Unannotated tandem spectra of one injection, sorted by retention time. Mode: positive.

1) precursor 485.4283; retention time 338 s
485.429|10000 59.061|1781

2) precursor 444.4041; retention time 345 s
444.404|1854 427.375|10000 427.309|1212 315.255|1301 297.235|1011 185.117|4788 139.109|173 121.104|484

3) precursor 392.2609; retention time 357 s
331.876|172 314.935|251 309.238|166 296.911|163 280.162|1954 279.156|1103 271.939|2022 262.152|954 261.150|609 168.045|107 168.036|672 167.033|2041 150.026|4664 149.023|10000 114.139|265 113.133|539 98.980|246 72.092|140 71.086|179 57.074|107

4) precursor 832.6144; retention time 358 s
832.613|10000 814.589|159 771.246|232 184.073|1492

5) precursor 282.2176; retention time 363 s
282.217|10000 265.152|1251 180.983|517 162.003|489 101.954|388

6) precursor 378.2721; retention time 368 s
378.275|10000 295.140|465 279.147|905 279.095|4746 257.973|4998 256.968|434 256.955|1301 201.051|1151 179.107|362 118.926|2656

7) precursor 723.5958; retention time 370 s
723.599|10000 664.548|749 664.529|1073 664.515|1273 664.504|499 540.546|1350 540.518|900 510.521|700

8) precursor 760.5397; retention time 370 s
760.542|10000 716.507|462 670.453|894 580.533|2080 580.515|1248 579.531|9282

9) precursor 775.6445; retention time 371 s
775.639|1808 717.589|10000 184.073|1737

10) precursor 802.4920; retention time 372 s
802.484|10000 715.493|1111 715.468|926 715.437|5371 532.243|1437 445.206|438

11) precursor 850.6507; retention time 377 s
850.654|10000 790.497|4468 789.502|478 739.563|80 734.461|53 730.435|186 579.535|2100 328.297|71 327.282|125 100.112|210

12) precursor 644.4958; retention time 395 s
644.493|10000 459.270|2433 133.092|154

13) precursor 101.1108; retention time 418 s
101.109|10000 84.089|1831 83.086|71 59.063|1565 56.060|1290 55.056|697

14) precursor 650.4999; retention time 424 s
650.502|10000 632.475|201 590.496|420 590.468|129 563.403|1136 552.551|125 552.525|250 542.470|186 534.524|1782 394.270|211 334.243|3013 264.281|86 264.265|216 88.112|200

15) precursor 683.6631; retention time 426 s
132.140|10000 132.083|312

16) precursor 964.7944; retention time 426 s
964.792|5132 574.516|10000 572.680|114 413.266|1860

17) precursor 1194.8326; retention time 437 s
1194.816|10000 953.501|218 897.486|265 897.460|388 843.547|325 843.509|171 841.434|205 841.399|436 787.480|165 785.356|413 784.571|83 731.414|239 731.403|1020 729.283|1138 675.363|367 675.342|199 619.300|132 563.247|210 563.220|406

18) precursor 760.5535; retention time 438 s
760.546|10000 758.511|100 739.038|246 739.010|295 715.451|145 671.308|187 628.279|363 579.535|2220 492.352|602 492.328|120 445.206|153 184.067|221

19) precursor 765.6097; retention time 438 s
765.611|10000 666.560|52 580.537|1024 579.536|122 186.077|329 185.076|452 184.073|1168 124.998|52

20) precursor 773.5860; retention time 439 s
773.596|2213 763.604|660 762.600|10000 730.419|430 725.522|1072 601.508|195 579.512|287 327.296|144 184.071|1080

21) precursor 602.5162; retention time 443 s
602.512|10000 571.254|361 212.121|1978 211.081|439 88.114|4958 88.077|1416

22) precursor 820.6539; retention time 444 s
820.652|3164 762.602|10000 760.503|348 760.478|107 758.502|178 700.468|120 580.539|172 184.073|1103

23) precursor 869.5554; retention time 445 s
869.560|10000 784.581|5508 725.513|1048 725.484|508 601.544|121 601.507|412 579.539|256 146.981|60

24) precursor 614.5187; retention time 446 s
614.514|10000 563.339|705 551.311|1220 532.331|2056 473.270|3931 104.104|76 100.122|619 100.111|1127

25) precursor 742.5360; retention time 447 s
742.529|10000 707.514|96 699.486|1082 601.531|177 601.513|1268 579.540|261 579.519|681 355.067|272 164.009|832

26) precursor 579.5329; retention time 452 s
579.533|10000 562.447|1436 519.458|318

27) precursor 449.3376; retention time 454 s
449.335|10000 59.063|3992

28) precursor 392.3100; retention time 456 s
331.962|450 296.915|497 296.908|142 280.168|1378 279.170|321 279.153|275 271.943|1832 262.154|278 168.039|516 167.034|1969 150.027|3816 149.024|10000 121.029|362 114.138|498 113.135|409 71.090|139 57.071|104

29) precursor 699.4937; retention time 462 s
699.488|10000 601.526|1421 601.508|533 601.497|107 579.552|349 579.523|1151

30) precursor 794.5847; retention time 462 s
794.581|10000 699.266|782 132.139|3193

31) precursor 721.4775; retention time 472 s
580.537|10000 579.562|941 579.539|5056 142.951|467 59.063|450

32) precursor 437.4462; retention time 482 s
437.444|10000 256.964|4181 239.131|2017 149.027|531 88.111|6119

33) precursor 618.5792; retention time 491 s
618.578|10000 469.343|173 285.007|269 228.272|120 102.131|161 88.125|598 88.114|3477 88.077|5119 70.068|200 59.057|184

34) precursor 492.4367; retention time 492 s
475.301|243 419.345|683 419.231|911 363.173|636 307.113|2112 107.050|115 102.129|10000 100.112|556

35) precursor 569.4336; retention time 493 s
569.466|455 569.432|10000 569.380|1528 569.354|496 569.321|868 569.309|1653 569.240|496 569.216|496

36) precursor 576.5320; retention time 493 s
576.530|10000 559.408|3789 277.222|1067 102.127|647 89.056|302

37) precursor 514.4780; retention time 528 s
88.115|10000

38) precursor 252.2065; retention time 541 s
252.203|10000 235.168|6191 227.197|2920 222.920|964 222.808|964 210.162|2340 207.917|1396 168.115|2930 168.068|1675 151.083|794 102.129|3752 88.114|1667

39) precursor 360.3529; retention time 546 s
360.356|10000 343.159|2323 343.116|1549 325.111|4524 239.985|388 163.074|5552 163.054|961 145.052|2517 127.035|1414 97.031|742 88.113|706 85.034|2236

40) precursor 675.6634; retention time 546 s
675.666|1832 658.653|169 658.629|226 640.628|10000 360.352|1857

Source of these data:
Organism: Rattus norvegicus
Method: positive mode
Run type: standard
Material: lipid standards
Data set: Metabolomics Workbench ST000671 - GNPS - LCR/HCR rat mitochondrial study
